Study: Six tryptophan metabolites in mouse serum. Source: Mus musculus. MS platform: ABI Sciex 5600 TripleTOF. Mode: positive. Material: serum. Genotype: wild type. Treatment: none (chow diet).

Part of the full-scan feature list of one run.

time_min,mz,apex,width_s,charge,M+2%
4.88,213.1110,1.1e3,18,-,-
4.88,451.1309,6.4e2,13,-,-
4.88,271.1140,4.1e2,13,-,-
4.88,195.1002,3.7e2,18,-,-
4.88,177.0904,3.5e2,16,-,-
4.88,134.0594,2.9e2,16,-,-
4.88,289.1248,2.8e2,16,-,-
4.88,232.9757,2.7e2,13,-,-
4.88,308.9597,2.7e2,13,-,-
4.88,358.1996,2.5e2,28,-,-
4.88,355.1065,2.4e2,16,-,-
4.88,457.1115,2.3e2,23,-,-
4.88,387.1349,1.7e2,10,-,-
4.88,392.2867,1.7e2,34,-,-
4.88,413.2636,1.6e2,73,-,-
4.88,341.0900,1.6e2,28,-,-
4.88,257.1481,7.9e1,26,-,-
4.88,255.1183,6.8e1,16,-,-
4.92,125.1068,1.5e3,8,-,-
4.92,263.1384,3.1e2,21,-,-
4.92,149.0229,2.0e2,65,-,-
4.92,82.9963,1.6e2,117,-,-
4.92,393.2941,1.3e2,21,-,-
4.92,182.9613,8.4e1,36,-,-
4.97,221.0783,2.2e3,8,-,-
4.97,309.2011,2.3e2,21,-,-
4.97,290.9896,2.3e2,16,-,-
4.97,185.0799,1.9e2,31,-,-
4.97,406.1612,1.4e2,21,-,-
4.97,332.0927,1.4e2,21,-,-
4.97,173.0785,1.1e2,39,-,-
4.97,613.1691,1.0e2,16,-,-
4.97,84.9589,6.4e1,47,-,-
5.01,262.1644,8.7e2,18,-,-
5.05,194.1176,1.0e2,13,-,-
5.10,574.4905,1.1e3,8,-,-
5.14,710.3620,1.8e3,8,-,-
5.14,245.1354,1.7e3,13,1,-
5.14,207.0627,1.1e3,8,-,-
5.14,621.6909,7.5e2,16,-,-
5.14,255.0862,6.3e2,10,-,-
5.14,177.0532,3.7e2,10,-,-
5.14,628.3214,2.6e2,13,-,-
5.14,132.1020,2.3e2,10,-,-
5.18,241.1043,1.5e3,10,-,-
5.18,169.0852,1.5e3,10,-,-
5.18,123.0796,9.4e2,8,1,-
5.18,151.0753,8.9e2,8,-,-
5.18,232.1538,5.7e2,8,-,-
5.18,183.1011,4.9e2,10,-,-
5.18,165.0906,3.2e2,8,-,-
5.18,119.0851,2.5e2,26,-,-
5.18,155.1056,2.0e2,13,-,-
5.18,95.0856,1.7e2,8,-,-
5.18,98.9602,6.2e1,23,-,-
5.22,171.0985,3.3e2,16,-,-
5.22,185.1145,2.1e2,18,-,-
5.22,348.0714,1.4e2,26,-,-
5.22,613.1599,1.2e2,26,-,-
5.22,414.2676,5.7e1,18,-,-
5.27,715.6487,4.3e2,10,-,-
5.27,129.0536,2.6e2,21,-,-
5.31,360.2363,6.2e2,8,1,-
5.31,114.0906,4.0e2,10,-,-
5.31,366.1518,2.8e2,18,-,-
5.31,612.3336,2.4e2,26,-,-
5.31,127.0743,1.9e2,16,-,-
5.31,274.0944,1.2e2,21,-,-
5.31,272.7437,1.1e2,13,-,-
5.31,639.3549,8.0e1,16,-,-
5.35,456.1434,1.3e3,18,-,-
5.35,297.0875,3.2e2,13,-,-
5.35,638.3423,2.1e2,16,-,-
5.35,371.1064,2.1e2,16,-,-
5.35,195.9099,1.4e2,28,-,-
5.35,236.9387,1.2e2,26,-,-
5.35,53.8442,8.9e1,49,-,-
5.35,181.0828,8.0e1,16,-,-
5.40,241.1041,1.7e3,8,-,-
5.40,183.1012,7.3e2,10,-,-
5.40,302.1485,3.8e2,13,-,-
5.40,313.0600,2.0e2,13,-,-
5.40,515.2823,1.9e2,47,-,-
5.40,441.1724,7.9e1,16,-,-
5.40,310.1139,7.5e1,16,-,-
5.44,234.1489,9.2e2,13,-,-
5.44,213.1098,7.7e2,21,-,-
5.44,492.2000,3.8e2,21,-,-
5.44,332.0966,1.0e2,34,-,-
5.48,225.1109,4.6e2,21,-,-
5.48,723.4018,1.9e2,21,-,-
5.53,193.0820,4.1e2,16,-,-
5.53,215.1266,2.5e2,16,-,-
5.57,95.0850,2.1e3,16,-,-
5.57,563.2319,2.1e3,8,2,-
5.57,258.0172,1.6e3,16,-,-
5.57,283.1150,1.4e3,16,1,-
5.57,105.0693,1.2e3,13,-,-
5.57,243.1223,1.0e3,13,-,-
5.57,231.0600,8.1e2,8,-,-
